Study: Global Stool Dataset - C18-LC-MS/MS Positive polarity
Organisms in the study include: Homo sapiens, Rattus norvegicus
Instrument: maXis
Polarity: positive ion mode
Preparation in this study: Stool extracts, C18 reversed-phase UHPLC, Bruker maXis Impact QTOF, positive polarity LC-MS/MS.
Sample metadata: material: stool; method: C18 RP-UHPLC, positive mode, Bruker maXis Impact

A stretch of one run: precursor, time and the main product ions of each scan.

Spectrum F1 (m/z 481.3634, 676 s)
peak_list = [
    (50.0391, 0.09),
    (64.0338, 0.10),
    (121.1008, 0.11),
    (137.0932, 0.11),
    (140.0653, 0.09),
    (165.0904, 0.20),
    (166.0976, 0.10),
    (247.1735, 0.13),
    (283.1491, 0.09),
    (299.0498, 0.10),
    (329.1760, 0.10),
    (329.2420, 0.12),
    (335.1976, 0.14),
    (357.2760, 0.22),
    (398.3115, 0.10),
    (463.3556, 0.12),
    (479.3174, 0.10),
    (481.3647, 1.00)
]

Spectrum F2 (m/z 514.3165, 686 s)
peak_list = [
    (132.0444, 0.09),
    (134.0596, 0.30),
    (160.0388, 1.00),
    (161.0426, 0.11),
    (178.0493, 0.58),
    (196.0601, 0.14),
    (220.0605, 0.12),
    (238.0703, 0.56),
    (242.1167, 0.11),
    (354.2417, 0.36),
    (355.2447, 0.09),
    (372.2530, 1.00),
    (373.2551, 0.21),
    (394.2728, 0.20),
    (412.2846, 0.63),
    (413.2860, 0.19),
    (454.2942, 0.17),
    (514.3165, 0.47)
]

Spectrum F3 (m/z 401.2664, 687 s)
peak_list = [
    (102.0635, 0.07),
    (109.1029, 0.09),
    (123.1156, 0.11),
    (132.0456, 0.15),
    (149.1215, 0.07),
    (160.0375, 0.10),
    (161.1289, 0.08),
    (178.0499, 0.07),
    (193.1080, 0.07),
    (203.1403, 0.07),
    (207.0388, 0.07),
    (243.8413, 0.07),
    (257.2243, 0.22),
    (266.9643, 0.07),
    (296.2276, 0.07),
    (299.1599, 0.07),
    (399.3088, 0.08),
    (401.2641, 1.00)
]

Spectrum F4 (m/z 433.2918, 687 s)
peak_list = [
    (122.1047, 0.12),
    (123.0797, 0.11),
    (136.0399, 0.25),
    (151.0728, 0.31),
    (154.0502, 0.13),
    (160.0414, 0.15),
    (170.8909, 0.13),
    (178.0486, 0.17),
    (180.2237, 0.15),
    (196.0607, 0.17),
    (211.1821, 0.13),
    (213.1248, 0.12),
    (253.0617, 0.14),
    (299.2253, 0.12),
    (311.1738, 0.12),
    (373.2910, 0.12),
    (383.8646, 0.14),
    (433.2906, 1.00)
]

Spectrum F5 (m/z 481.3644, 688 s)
peak_list = [
    (98.0947, 0.04),
    (133.1001, 0.05),
    (135.1188, 0.03),
    (147.1193, 0.04),
    (154.0528, 0.03),
    (197.0560, 0.03),
    (202.1669, 0.07),
    (209.0558, 0.03),
    (217.0428, 0.03),
    (256.0556, 0.04),
    (311.1459, 0.03),
    (311.2195, 0.03),
    (313.1969, 0.04),
    (393.1817, 0.03),
    (397.3060, 0.04),
    (463.3561, 0.05),
    (479.3456, 0.06),
    (481.3640, 1.00)
]

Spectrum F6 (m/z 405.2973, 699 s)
peak_list = [
    (98.9688, 0.08),
    (104.0512, 0.08),
    (120.0839, 0.08),
    (143.0912, 0.08),
    (163.0827, 0.09),
    (170.9973, 0.09),
    (180.1011, 0.08),
    (186.1368, 0.09),
    (219.0358, 0.08),
    (299.1850, 0.15),
    (325.3180, 0.10),
    (337.1399, 0.08),
    (349.1838, 0.09),
    (353.7600, 0.08),
    (363.3008, 0.09),
    (363.3956, 0.08),
    (389.3325, 0.08),
    (405.2960, 1.00)
]

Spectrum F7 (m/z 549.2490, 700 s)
peak_list = [
    (140.0733, 0.03),
    (155.0088, 0.03),
    (193.0584, 0.03),
    (194.0983, 0.03),
    (317.2553, 0.04),
    (355.1886, 0.03),
    (430.4335, 0.05),
    (431.4321, 0.03),
    (462.2460, 0.07),
    (476.2260, 0.03),
    (482.1086, 0.03),
    (490.2314, 0.03),
    (507.2318, 0.03),
    (510.0876, 0.05),
    (511.1098, 0.03),
    (521.2563, 0.12),
    (522.2526, 0.07),
    (549.2483, 1.00)
]

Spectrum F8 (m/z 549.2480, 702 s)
peak_list = [
    (135.1142, 0.04),
    (136.9294, 0.04),
    (150.0966, 0.04),
    (221.1531, 0.05),
    (225.1677, 0.04),
    (287.7469, 0.04),
    (381.7337, 0.04),
    (430.4462, 0.05),
    (433.2238, 0.04),
    (461.2303, 0.06),
    (462.2279, 0.04),
    (490.2256, 0.05),
    (506.2329, 0.05),
    (511.0860, 0.04),
    (515.2894, 0.04),
    (521.2512, 0.04),
    (522.2507, 0.04),
    (549.2485, 1.00)
]

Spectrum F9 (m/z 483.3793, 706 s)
peak_list = [
    (50.0265, 0.05),
    (109.0822, 0.04),
    (136.0469, 0.06),
    (140.0685, 0.05),
    (140.0892, 0.05),
    (183.1145, 0.04),
    (236.2227, 0.05),
    (264.9354, 0.05),
    (283.1492, 0.05),
    (306.9908, 0.05),
    (319.3262, 0.06),
    (321.2755, 0.09),
    (327.1705, 0.05),
    (362.2710, 0.05),
    (399.3217, 0.05),
    (480.3520, 0.06),
    (481.3657, 0.40),
    (483.3803, 1.00)
]

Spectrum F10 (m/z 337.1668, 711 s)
peak_list = [
    (130.9996, 0.53),
    (140.9908, 0.34),
    (142.9994, 0.38),
    (157.0154, 0.31),
    (159.0107, 0.33),
    (164.9957, 0.28),
    (168.9794, 0.25),
    (170.9937, 0.81),
    (174.9873, 1.00),
    (176.9867, 0.27),
    (179.0143, 0.29),
    (184.9858, 0.51),
    (185.0083, 0.79),
    (187.0044, 0.28),
    (189.0057, 0.41),
    (199.0253, 0.37),
    (201.0287, 0.25),
    (225.0371, 0.27)
]

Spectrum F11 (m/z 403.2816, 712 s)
peak_list = [
    (91.0538, 0.04),
    (96.0950, 0.04),
    (107.0860, 0.04),
    (120.0423, 0.04),
    (121.0594, 0.04),
    (138.0668, 0.04),
    (143.0818, 0.04),
    (205.0374, 0.04),
    (264.2113, 0.04),
    (281.1694, 0.04),
    (287.6862, 0.04),
    (319.1859, 0.05),
    (337.2063, 0.12),
    (343.2540, 0.05),
    (371.0787, 0.04),
    (383.3238, 0.05),
    (401.3535, 0.05),
    (403.2803, 1.00)
]

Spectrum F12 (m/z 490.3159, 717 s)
peak_list = [
    (132.0441, 0.10),
    (134.0594, 0.23),
    (160.0387, 0.90),
    (161.0426, 0.08),
    (178.0490, 0.42),
    (179.0531, 0.13),
    (196.0601, 0.18),
    (238.0703, 0.58),
    (330.2420, 0.73),
    (331.2469, 0.21),
    (348.2525, 1.00),
    (349.2546, 0.21),
    (370.2729, 0.14),
    (388.2831, 0.60),
    (389.2852, 0.26),
    (412.2832, 0.13),
    (430.2967, 0.10),
    (490.3160, 0.45)
]

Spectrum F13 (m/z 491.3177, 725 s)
peak_list = [
    (104.0486, 0.05),
    (116.0480, 0.02),
    (132.0439, 0.14),
    (134.0598, 0.27),
    (135.0633, 0.04),
    (144.0544, 0.04),
    (160.0391, 1.00),
    (161.0417, 0.11),
    (162.0441, 0.03),
    (178.0491, 0.59),
    (179.0525, 0.10),
    (196.0593, 0.14),
    (197.0620, 0.02),
    (238.0711, 0.36),
    (239.0747, 0.06),
    (330.2398, 0.03),
    (348.2544, 0.03)
]

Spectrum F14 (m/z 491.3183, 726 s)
peak_list = [
    (132.0445, 0.17),
    (133.0462, 0.02),
    (134.0594, 0.29),
    (135.0629, 0.04),
    (144.0553, 0.03),
    (160.0388, 1.00),
    (161.0420, 0.14),
    (178.0493, 0.47),
    (179.0520, 0.05),
    (196.0590, 0.12),
    (197.0614, 0.03),
    (238.0706, 0.38),
    (239.0741, 0.08),
    (348.2505, 0.04)
]

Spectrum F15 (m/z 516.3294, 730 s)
peak_list = [
    (132.0438, 0.09),
    (133.0463, 0.03),
    (134.0596, 0.36),
    (135.0631, 0.04),
    (144.0548, 0.03),
    (160.0388, 1.00),
    (161.0411, 0.10),
    (176.0722, 0.02),
    (178.0495, 0.60),
    (179.0527, 0.06),
    (196.0605, 0.13),
    (197.0644, 0.03),
    (238.0705, 0.60),
    (239.0735, 0.12),
    (356.2606, 0.04),
    (374.2702, 0.04),
    (414.2995, 0.03)
]

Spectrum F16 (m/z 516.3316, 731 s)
peak_list = [
    (104.0495, 0.02),
    (132.0441, 0.10),
    (134.0600, 0.31),
    (135.0633, 0.03),
    (144.0550, 0.04),
    (160.0391, 1.00),
    (161.0416, 0.10),
    (178.0493, 0.55),
    (179.0523, 0.05),
    (196.0601, 0.14),
    (238.0707, 0.55),
    (239.0730, 0.05)
]

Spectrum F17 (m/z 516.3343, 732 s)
peak_list = [
    (104.0495, 0.03),
    (132.0444, 0.11),
    (134.0602, 0.32),
    (135.0625, 0.03),
    (144.0554, 0.04),
    (160.0400, 1.00),
    (161.0425, 0.10),
    (178.0502, 0.56),
    (179.0529, 0.05),
    (196.0603, 0.14),
    (238.0716, 0.48),
    (239.0742, 0.05)
]

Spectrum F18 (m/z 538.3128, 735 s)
peak_list = [
    (142.0266, 0.10),
    (161.1281, 0.05),
    (205.1940, 0.06),
    (327.2715, 0.06),
    (397.3953, 0.07),
    (476.2544, 0.10),
    (477.2596, 0.17),
    (478.3072, 0.07),
    (481.4109, 0.06),
    (497.2849, 0.06),
    (505.2231, 0.05),
    (507.2673, 0.06),
    (508.2787, 0.05),
    (520.2430, 0.08),
    (535.2689, 1.00),
    (536.2730, 0.78),
    (538.3069, 0.10),
    (538.3206, 0.10)
]

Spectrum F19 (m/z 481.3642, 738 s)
peak_list = [
    (101.0560, 0.08),
    (114.0559, 0.09),
    (127.0835, 0.08),
    (136.0374, 0.08),
    (141.0727, 0.08),
    (165.1020, 0.08),
    (184.9564, 0.07),
    (189.0828, 0.08),
    (239.0696, 0.08),
    (275.0485, 0.09),
    (296.9982, 0.09),
    (304.2494, 0.08),
    (321.2546, 0.08),
    (329.2378, 0.10),
    (375.2065, 0.08),
    (382.3142, 0.08),
    (451.7459, 0.08),
    (481.3672, 1.00)
]

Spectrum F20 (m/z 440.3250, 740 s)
peak_list = [
    (91.0576, 0.08),
    (135.1172, 0.11),
    (139.0696, 0.07),
    (158.0354, 0.21),
    (159.0370, 0.08),
    (159.1143, 0.07),
    (175.1428, 0.10),
    (178.9865, 0.10),
    (190.9976, 0.10),
    (199.1515, 0.12),
    (217.0671, 0.10),
    (261.1476, 0.07),
    (315.1631, 0.10),
    (334.1741, 0.11),
    (369.1943, 0.08),
    (422.3090, 0.08),
    (423.3724, 0.10),
    (440.3251, 1.00)
]

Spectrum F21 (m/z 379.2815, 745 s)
peak_list = [
    (101.0240, 0.11),
    (107.0860, 0.16),
    (135.1188, 0.11),
    (154.9942, 0.10),
    (157.0975, 0.11),
    (168.1012, 0.14),
    (169.1000, 0.12),
    (194.0291, 0.11),
    (207.1719, 0.10),
    (255.2166, 0.13),
    (267.0589, 0.10),
    (279.2694, 0.12),
    (295.1944, 0.13),
    (301.1265, 0.11),
    (313.1983, 0.13),
    (338.2540, 0.10),
    (366.2773, 0.10),
    (379.2815, 1.00)
]

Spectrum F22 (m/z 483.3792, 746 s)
peak_list = [
    (136.0393, 0.09),
    (149.1289, 0.13),
    (161.1038, 0.09),
    (174.0151, 0.15),
    (208.1028, 0.10),
    (209.1306, 0.09),
    (216.0695, 0.09),
    (232.0922, 0.11),
    (243.0909, 0.09),
    (283.2564, 0.09),
    (299.3424, 0.08),
    (310.1649, 0.10),
    (367.2823, 0.12),
    (406.2720, 0.10),
    (434.2661, 0.09),
    (435.2738, 0.12),
    (481.3628, 0.62),
    (483.3776, 1.00)
]

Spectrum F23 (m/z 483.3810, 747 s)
peak_list = [
    (124.1140, 0.09),
    (140.0714, 0.09),
    (158.0279, 0.11),
    (172.9889, 0.09),
    (173.1354, 0.09),
    (174.0161, 0.11),
    (174.9921, 0.11),
    (242.0815, 0.11),
    (265.1749, 0.09),
    (303.2791, 0.10),
    (350.2097, 0.10),
    (350.3325, 0.10),
    (425.2428, 0.10),
    (434.2644, 0.11),
    (435.2798, 0.09),
    (466.3056, 0.10),
    (481.3638, 0.57),
    (483.3788, 1.00)
]

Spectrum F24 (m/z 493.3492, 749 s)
peak_list = [
    (118.0622, 0.09),
    (134.0626, 0.10),
    (134.1040, 0.11),
    (140.0676, 0.13),
    (178.0555, 0.13),
    (199.0813, 0.10),
    (208.2002, 0.09),
    (209.0816, 0.09),
    (225.0423, 0.09),
    (237.1452, 0.22),
    (257.2113, 0.28),
    (293.1711, 0.21),
    (305.1373, 0.09),
    (363.1762, 0.09),
    (371.2661, 0.11),
    (431.3308, 0.09),
    (444.1478, 0.09),
    (493.3485, 1.00)
]

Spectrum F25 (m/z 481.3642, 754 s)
peak_list = [
    (153.9959, 0.11),
    (181.0840, 0.09),
    (209.0873, 0.11),
    (265.9489, 0.06),
    (279.9406, 0.06),
    (298.9727, 0.08),
    (324.9952, 0.10),
    (329.2456, 0.09),
    (341.1590, 0.06),
    (347.0210, 0.09),
    (392.2006, 0.06),
    (412.4691, 0.07),
    (421.0939, 0.07),
    (440.4689, 0.07),
    (450.3396, 0.07),
    (479.3091, 0.06),
    (479.3388, 0.13),
    (481.3633, 1.00)
]

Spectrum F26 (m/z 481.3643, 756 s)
peak_list = [
    (109.1008, 0.06),
    (119.0881, 0.06),
    (159.9728, 0.07),
    (160.0734, 0.07),
    (227.0972, 0.06),
    (228.9263, 0.06),
    (284.0194, 0.06),
    (284.9380, 0.07),
    (291.0062, 0.06),
    (302.2448, 0.06),
    (307.0081, 0.08),
    (314.9791, 0.09),
    (319.2693, 0.07),
    (324.9854, 0.06),
    (343.0339, 0.06),
    (351.2431, 0.06),
    (479.3443, 0.07),
    (481.3639, 1.00)
]

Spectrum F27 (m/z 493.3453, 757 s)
peak_list = [
    (104.0475, 0.06),
    (132.0436, 0.18),
    (134.0597, 0.24),
    (144.0568, 0.07),
    (160.0389, 1.00),
    (161.0415, 0.12),
    (178.0495, 0.50),
    (179.0523, 0.10),
    (180.0559, 0.03),
    (196.0595, 0.17),
    (197.0645, 0.02),
    (237.1471, 0.06),
    (238.0707, 0.49),
    (239.0735, 0.07),
    (257.2092, 0.03),
    (279.2697, 0.05),
    (414.2955, 0.02),
    (493.3508, 0.31)
]

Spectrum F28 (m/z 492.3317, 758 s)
peak_list = [
    (104.0490, 0.04),
    (116.0496, 0.03),
    (132.0438, 0.11),
    (134.0599, 0.29),
    (135.0625, 0.03),
    (144.0571, 0.04),
    (153.0415, 0.03),
    (160.0391, 1.00),
    (161.0417, 0.08),
    (178.0497, 0.53),
    (179.0525, 0.05),
    (196.0598, 0.12),
    (237.1456, 0.02),
    (238.0709, 0.42),
    (239.0736, 0.04),
    (279.2668, 0.03)
]

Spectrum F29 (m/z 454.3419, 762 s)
peak_list = [
    (104.0523, 0.10),
    (112.0753, 0.11),
    (123.0798, 0.11),
    (132.0436, 0.31),
    (133.0427, 0.11),
    (134.0606, 0.25),
    (160.0384, 0.79),
    (161.0448, 0.16),
    (163.0372, 0.14),
    (172.0483, 0.46),
    (176.0687, 0.10),
    (178.0509, 0.25),
    (201.0437, 0.11),
    (243.1714, 0.10),
    (305.2817, 0.31),
    (331.1193, 0.11),
    (408.2214, 0.11),
    (454.3409, 1.00)
]

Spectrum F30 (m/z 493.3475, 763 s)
peak_list = [
    (148.0434, 0.06),
    (150.1525, 0.07),
    (151.1162, 0.07),
    (160.0398, 0.20),
    (168.0351, 0.07),
    (177.0570, 0.07),
    (178.0506, 0.18),
    (179.0526, 0.08),
    (237.1452, 0.19),
    (238.0695, 0.13),
    (257.2115, 0.07),
    (268.9249, 0.06),
    (355.1745, 0.06),
    (420.1630, 0.07),
    (447.3036, 0.08),
    (491.3012, 0.12),
    (491.3703, 0.06),
    (493.3491, 1.00)
]

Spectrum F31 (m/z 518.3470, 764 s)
peak_list = [
    (95.0855, 0.03),
    (132.0431, 0.10),
    (133.1001, 0.05),
    (134.0594, 0.37),
    (135.0610, 0.05),
    (136.0377, 0.04),
    (144.0556, 0.04),
    (153.0424, 0.07),
    (160.0389, 1.00),
    (161.0423, 0.14),
    (178.0501, 0.58),
    (179.0511, 0.11),
    (194.0770, 0.04),
    (196.0603, 0.22),
    (197.0626, 0.03),
    (238.0702, 0.52),
    (239.0739, 0.10),
    (240.0754, 0.04)
]

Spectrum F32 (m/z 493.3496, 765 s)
peak_list = [
    (122.1092, 0.09),
    (123.1151, 0.09),
    (134.0567, 0.08),
    (157.1023, 0.08),
    (160.0355, 0.15),
    (176.1273, 0.08),
    (178.0472, 0.14),
    (180.0590, 0.14),
    (180.1065, 0.08),
    (199.0618, 0.08),
    (237.1438, 0.15),
    (258.2167, 0.11),
    (292.9731, 0.09),
    (294.0799, 0.09),
    (386.3419, 0.07),
    (425.3741, 0.08),
    (491.3607, 0.15),
    (493.3481, 1.00)
]

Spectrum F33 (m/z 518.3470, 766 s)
peak_list = [
    (97.0971, 0.03),
    (101.0599, 0.03),
    (104.0482, 0.07),
    (107.0833, 0.03),
    (132.0434, 0.08),
    (134.0597, 0.34),
    (135.0631, 0.06),
    (137.0936, 0.04),
    (144.0177, 0.03),
    (144.0544, 0.05),
    (160.0383, 1.00),
    (161.0419, 0.09),
    (178.0494, 0.56),
    (179.0516, 0.06),
    (196.0606, 0.12),
    (238.0706, 0.37),
    (239.0751, 0.05),
    (371.3523, 0.03)
]

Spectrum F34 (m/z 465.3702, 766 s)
peak_list = [
    (120.0903, 0.10),
    (162.0918, 0.11),
    (185.0093, 0.11),
    (190.0840, 0.11),
    (235.0968, 0.10),
    (235.1414, 0.12),
    (264.1305, 0.12),
    (271.0937, 0.10),
    (273.0956, 0.10),
    (285.8013, 0.11),
    (316.0422, 0.10),
    (365.1873, 0.11),
    (383.2926, 0.11),
    (392.2718, 0.10),
    (427.3729, 0.14),
    (445.3656, 0.11),
    (463.3167, 0.13),
    (465.3681, 1.00)
]

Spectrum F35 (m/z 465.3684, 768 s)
peak_list = [
    (98.1026, 0.14),
    (124.0409, 0.13),
    (134.0557, 0.11),
    (160.0390, 0.12),
    (164.0791, 0.11),
    (175.1446, 0.11),
    (196.9973, 0.14),
    (272.2323, 0.13),
    (275.1788, 0.12),
    (277.1244, 0.12),
    (280.1171, 0.12),
    (287.1689, 0.14),
    (337.1641, 0.11),
    (376.2941, 0.14),
    (381.3155, 0.15),
    (382.3174, 0.13),
    (440.0604, 0.12),
    (465.3705, 1.00)
]

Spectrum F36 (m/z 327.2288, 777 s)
peak_list = [
    (78.1042, 0.10),
    (96.0891, 0.12),
    (110.1056, 0.10),
    (111.9302, 0.11),
    (125.1347, 0.11),
    (154.1342, 0.10),
    (170.0888, 0.09),
    (178.0397, 0.10),
    (194.8745, 0.09),
    (210.8803, 0.09),
    (215.8865, 0.14),
    (234.8947, 0.09),
    (243.8756, 0.12),
    (245.8788, 0.14),
    (249.1153, 0.10),
    (283.2007, 0.14),
    (325.2203, 0.14),
    (327.2289, 1.00)
]

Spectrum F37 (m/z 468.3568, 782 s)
peak_list = [
    (121.1009, 0.08),
    (132.0427, 0.09),
    (145.0190, 0.08),
    (146.0477, 0.08),
    (155.1056, 0.07),
    (159.0090, 0.08),
    (170.9896, 0.08),
    (172.1153, 0.12),
    (186.0638, 0.22),
    (196.0541, 0.14),
    (257.2082, 0.09),
    (282.1169, 0.08),
    (305.2804, 0.11),
    (348.1596, 0.08),
    (465.3667, 0.31),
    (466.3755, 0.16),
    (466.5462, 0.08),
    (468.3562, 1.00)
]

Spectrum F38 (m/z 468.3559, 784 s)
peak_list = [
    (140.0676, 0.20),
    (144.0559, 0.13),
    (153.0011, 0.14),
    (156.0179, 0.11),
    (159.1218, 0.13),
    (172.1171, 0.11),
    (186.0646, 0.52),
    (194.0291, 0.11),
    (204.0749, 0.11),
    (231.0397, 0.12),
    (252.3099, 0.11),
    (286.0399, 0.22),
    (305.2846, 0.41),
    (320.3645, 0.11),
    (356.2469, 0.13),
    (427.3072, 0.11),
    (465.3629, 0.15),
    (468.3569, 1.00)
]

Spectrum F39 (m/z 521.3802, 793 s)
peak_list = [
    (164.0488, 0.11),
    (174.1358, 0.12),
    (195.0715, 0.12),
    (228.9084, 0.17),
    (239.9277, 0.11),
    (257.2098, 0.17),
    (258.9248, 0.13),
    (266.1846, 0.16),
    (304.9778, 0.13),
    (331.2605, 0.12),
    (335.0179, 0.13),
    (359.9481, 0.12),
    (385.1628, 0.13),
    (403.0691, 0.16),
    (424.3167, 0.16),
    (460.3840, 0.13),
    (519.3978, 0.14),
    (521.3795, 1.00)
]

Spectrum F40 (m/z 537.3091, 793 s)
peak_list = [
    (122.0938, 0.09),
    (134.0959, 0.12),
    (136.1096, 0.10),
    (151.1480, 0.08),
    (154.0517, 0.12),
    (163.0396, 0.08),
    (176.1457, 0.10),
    (210.0774, 0.09),
    (253.1331, 0.13),
    (282.2737, 0.07),
    (302.2796, 0.07),
    (329.2665, 0.09),
    (356.3314, 0.10),
    (357.3457, 0.08),
    (367.2250, 0.10),
    (377.2845, 0.09),
    (535.3257, 0.19),
    (537.3090, 1.00)
]

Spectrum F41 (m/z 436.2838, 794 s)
peak_list = [
    (149.1313, 0.46),
    (175.0037, 0.32),
    (181.0467, 0.32),
    (186.0527, 1.00),
    (198.0568, 0.77),
    (204.0612, 0.43),
    (207.0460, 0.34),
    (212.0729, 0.42),
    (216.0655, 0.72),
    (221.1383, 0.41),
    (224.0642, 0.32),
    (232.0953, 0.33),
    (383.2523, 0.46),
    (402.2953, 0.33),
    (416.3175, 0.48),
    (418.2600, 0.57),
    (418.2882, 0.50),
    (436.2855, 0.59)
]

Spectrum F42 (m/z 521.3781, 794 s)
peak_list = [
    (121.0987, 0.12),
    (171.0286, 0.12),
    (178.0473, 0.20),
    (185.0402, 0.12),
    (217.1219, 0.14),
    (237.1471, 0.28),
    (240.9047, 0.15),
    (243.8725, 0.13),
    (247.1927, 0.14),
    (265.1701, 0.19),
    (265.2092, 0.13),
    (292.2216, 0.13),
    (312.9981, 0.15),
    (321.2028, 0.12),
    (405.1008, 0.14),
    (518.3713, 0.20),
    (519.0549, 0.12),
    (521.3792, 1.00)
]

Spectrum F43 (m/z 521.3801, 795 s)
peak_list = [
    (127.1507, 0.15),
    (134.0636, 0.14),
    (139.9934, 0.15),
    (149.0294, 0.16),
    (160.0397, 0.25),
    (178.0503, 0.16),
    (225.0514, 0.14),
    (237.1446, 0.29),
    (242.1001, 0.14),
    (258.9583, 0.15),
    (265.1739, 0.17),
    (266.1761, 0.18),
    (270.1536, 0.17),
    (325.2715, 0.14),
    (435.0585, 0.14),
    (519.3408, 0.14),
    (519.3926, 0.15),
    (521.3834, 1.00)
]

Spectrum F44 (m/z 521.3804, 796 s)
peak_list = [
    (97.1030, 0.09),
    (132.0450, 0.12),
    (134.0593, 0.09),
    (140.0689, 0.16),
    (154.0528, 0.10),
    (160.0395, 0.23),
    (165.0152, 0.09),
    (178.0485, 0.15),
    (196.0673, 0.15),
    (218.1233, 0.11),
    (226.9279, 0.09),
    (237.1451, 0.16),
    (238.0734, 0.22),
    (243.9098, 0.10),
    (254.9153, 0.14),
    (265.2042, 0.11),
    (273.9438, 0.10),
    (521.3810, 1.00)
]

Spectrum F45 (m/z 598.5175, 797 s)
peak_list = [
    (135.1165, 0.26),
    (157.0002, 0.19),
    (165.1250, 0.26),
    (177.0042, 0.19),
    (236.2423, 0.24),
    (257.2307, 0.21),
    (273.1581, 0.19),
    (276.2665, 0.29),
    (279.2281, 0.26),
    (320.2625, 0.20),
    (413.2854, 0.18),
    (441.3781, 0.24),
    (470.2713, 0.22),
    (530.3732, 0.19),
    (577.0482, 0.19),
    (595.3422, 0.25),
    (596.4446, 0.33),
    (598.5194, 1.00)
]

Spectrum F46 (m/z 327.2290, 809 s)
peak_list = [
    (74.0579, 0.10),
    (129.0652, 0.08),
    (142.0541, 0.09),
    (155.1080, 0.10),
    (192.8722, 0.08),
    (211.7603, 0.09),
    (215.8860, 0.11),
    (221.0910, 0.09),
    (238.8771, 0.09),
    (243.8858, 0.08),
    (253.9146, 0.13),
    (256.2640, 0.11),
    (259.1886, 0.08),
    (284.2953, 0.17),
    (285.2794, 0.13),
    (325.2086, 0.21),
    (325.3259, 0.19),
    (327.2286, 1.00)
]

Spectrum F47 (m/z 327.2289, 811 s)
peak_list = [
    (111.0508, 0.10),
    (133.0611, 0.09),
    (133.9729, 0.10),
    (137.1365, 0.09),
    (177.1258, 0.09),
    (189.0772, 0.11),
    (210.8819, 0.10),
    (212.1221, 0.10),
    (212.8803, 0.10),
    (233.2413, 0.10),
    (235.8976, 0.09),
    (238.8821, 0.09),
    (257.1498, 0.13),
    (257.2689, 0.10),
    (258.1560, 0.09),
    (271.2199, 0.10),
    (290.2339, 0.09),
    (327.2310, 1.00)
]

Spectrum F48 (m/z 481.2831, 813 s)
peak_list = [
    (125.0947, 0.09),
    (148.1305, 0.11),
    (163.1107, 0.10),
    (166.1174, 0.09),
    (187.0111, 0.10),
    (196.0639, 0.10),
    (225.1706, 0.09),
    (256.1033, 0.13),
    (263.1654, 0.10),
    (278.2804, 0.09),
    (282.2703, 0.09),
    (307.8727, 0.10),
    (345.2466, 0.11),
    (401.0921, 0.12),
    (464.3547, 0.13),
    (470.8968, 0.09),
    (479.4238, 0.10),
    (481.2815, 1.00)
]

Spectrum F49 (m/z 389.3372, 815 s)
peak_list = [
    (121.0288, 0.08),
    (121.1031, 0.08),
    (128.9591, 0.08),
    (133.0656, 0.08),
    (147.0052, 0.09),
    (149.0225, 1.00),
    (152.0853, 0.10),
    (159.1142, 0.08),
    (162.0537, 0.08),
    (165.1095, 0.08),
    (182.1153, 0.08),
    (194.1120, 0.08),
    (253.1977, 0.07),
    (292.2283, 0.07),
    (295.1067, 0.09),
    (297.1179, 0.08),
    (364.2789, 0.08),
    (389.3408, 0.24)
]

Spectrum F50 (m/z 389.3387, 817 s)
peak_list = [
    (110.1060, 0.13),
    (119.0231, 0.12),
    (149.0217, 1.00),
    (179.0543, 0.13),
    (181.0948, 0.11),
    (181.1590, 0.13),
    (207.9881, 0.13),
    (208.0368, 0.13),
    (237.0361, 0.12),
    (270.0558, 0.11),
    (279.1532, 0.13),
    (291.1557, 0.11),
    (327.2246, 0.18),
    (337.2531, 0.12),
    (341.2070, 0.11),
    (373.3182, 0.11),
    (387.2441, 0.19),
    (389.3386, 0.13)
]

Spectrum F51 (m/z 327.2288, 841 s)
peak_list = [
    (124.0857, 0.06),
    (133.1012, 0.06),
    (141.1223, 0.05),
    (144.0178, 0.06),
    (163.1134, 0.06),
    (166.1253, 0.06),
    (186.2193, 0.09),
    (210.8836, 0.07),
    (215.8886, 0.11),
    (220.8608, 0.08),
    (225.8873, 0.06),
    (238.8767, 0.08),
    (243.8857, 0.07),
    (251.9108, 0.08),
    (261.9314, 0.07),
    (279.8979, 0.08),
    (325.2132, 0.06),
    (327.2286, 1.00)
]

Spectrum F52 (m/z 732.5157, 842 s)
peak_list = [
    (149.0829, 0.05),
    (175.1369, 0.04),
    (175.1606, 0.05),
    (195.1189, 0.04),
    (242.8432, 0.04),
    (325.2897, 0.04),
    (407.9287, 0.04),
    (452.2817, 0.07),
    (479.3808, 0.04),
    (512.6716, 0.05),
    (525.3600, 0.05),
    (548.0148, 0.04),
    (563.2043, 0.05),
    (570.7108, 0.04),
    (621.3920, 0.04),
    (729.3142, 0.05),
    (729.4152, 0.04),
    (732.5181, 1.00)
]

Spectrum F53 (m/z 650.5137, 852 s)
peak_list = [
    (115.9616, 0.10),
    (142.9392, 0.10),
    (147.0511, 0.11),
    (161.1165, 0.11),
    (197.9221, 0.09),
    (279.1866, 0.10),
    (311.1391, 0.09),
    (314.2112, 0.13),
    (390.2550, 0.09),
    (425.2718, 0.10),
    (525.3462, 0.09),
    (608.0516, 0.09),
    (608.5009, 0.10),
    (647.4343, 0.12),
    (647.4689, 0.13),
    (648.4695, 0.17),
    (648.7325, 0.10),
    (650.5131, 1.00)
]

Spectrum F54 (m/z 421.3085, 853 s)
peak_list = [
    (89.8855, 0.14),
    (92.9509, 0.11),
    (123.9282, 0.12),
    (153.0567, 0.40),
    (155.0116, 0.12),
    (158.9966, 0.13),
    (281.1030, 0.15),
    (307.9532, 0.11),
    (309.1826, 0.19),
    (321.1600, 0.11),
    (345.1694, 0.11),
    (365.2482, 0.64),
    (381.2720, 0.16),
    (387.1122, 0.14),
    (403.2850, 0.11),
    (419.2911, 0.11),
    (419.3527, 0.11),
    (421.3114, 1.00)
]

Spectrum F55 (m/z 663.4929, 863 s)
peak_list = [
    (133.0830, 0.12),
    (179.0172, 0.13),
    (195.1855, 0.13),
    (350.2101, 0.13),
    (378.1616, 0.13),
    (419.3122, 0.14),
    (421.2621, 0.25),
    (429.3232, 0.13),
    (470.3021, 0.12),
    (492.6582, 0.13),
    (526.8325, 0.12),
    (576.4649, 0.16),
    (577.4719, 0.19),
    (611.8906, 0.13),
    (645.4741, 0.17),
    (661.4417, 0.20),
    (661.5071, 0.14),
    (663.4913, 1.00)
]

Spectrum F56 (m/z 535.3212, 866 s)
peak_list = [
    (165.1660, 0.14),
    (173.0755, 0.14),
    (281.9569, 0.14),
    (286.9436, 0.18),
    (318.8022, 0.21),
    (336.7940, 0.19),
    (351.7856, 0.14),
    (361.7851, 0.16),
    (363.7877, 0.19),
    (365.1679, 0.15),
    (381.8043, 0.21),
    (398.2633, 0.15),
    (426.7962, 0.25),
    (426.8312, 0.17),
    (453.5098, 0.16),
    (453.7844, 0.18),
    (471.8042, 0.15),
    (535.3240, 1.00)
]

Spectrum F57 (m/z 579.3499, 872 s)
peak_list = [
    (115.9681, 0.12),
    (164.9151, 0.27),
    (187.1065, 0.11),
    (242.8433, 0.11),
    (245.2218, 0.11),
    (262.0963, 0.11),
    (263.0981, 0.12),
    (325.0639, 0.11),
    (406.0641, 0.17),
    (412.2076, 0.12),
    (431.2118, 0.11),
    (456.2951, 0.12),
    (456.8175, 0.12),
    (456.9959, 0.16),
    (491.2961, 0.12),
    (534.3831, 0.11),
    (535.2653, 0.11),
    (579.3428, 1.00)
]

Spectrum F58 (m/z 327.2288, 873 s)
peak_list = [
    (115.9634, 0.10),
    (148.1090, 0.09),
    (186.2195, 0.13),
    (210.8852, 0.13),
    (215.8874, 0.18),
    (217.8880, 0.10),
    (220.8699, 0.11),
    (222.8595, 0.13),
    (230.8894, 0.11),
    (232.8612, 0.09),
    (233.8998, 0.16),
    (235.8937, 0.11),
    (238.8823, 0.15),
    (253.9094, 0.16),
    (261.8932, 0.17),
    (300.0897, 0.09),
    (325.2130, 0.19),
    (327.2289, 1.00)
]

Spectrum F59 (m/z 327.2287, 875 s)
peak_list = [
    (115.9627, 0.13),
    (133.1576, 0.08),
    (176.8589, 0.07),
    (186.2257, 0.15),
    (192.8773, 0.12),
    (215.8909, 0.10),
    (219.8723, 0.07),
    (222.8682, 0.07),
    (228.8935, 0.11),
    (232.8654, 0.10),
    (233.8974, 0.09),
    (235.7467, 0.07),
    (238.8759, 0.11),
    (243.8860, 0.19),
    (245.8757, 0.12),
    (251.9030, 0.07),
    (325.2060, 0.19),
    (327.2278, 1.00)
]

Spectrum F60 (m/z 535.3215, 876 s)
peak_list = [
    (165.1685, 0.13),
    (199.9604, 0.16),
    (201.8594, 0.14),
    (205.1059, 0.16),
    (224.0511, 0.14),
    (318.7942, 0.18),
    (319.8062, 0.13),
    (322.1390, 0.18),
    (326.8224, 0.17),
    (363.7849, 0.17),
    (381.7964, 0.20),
    (408.7811, 0.13),
    (424.7967, 0.14),
    (465.3453, 0.13),
    (471.2771, 0.13),
    (532.3907, 0.16),
    (533.3411, 0.18),
    (535.3220, 1.00)
]
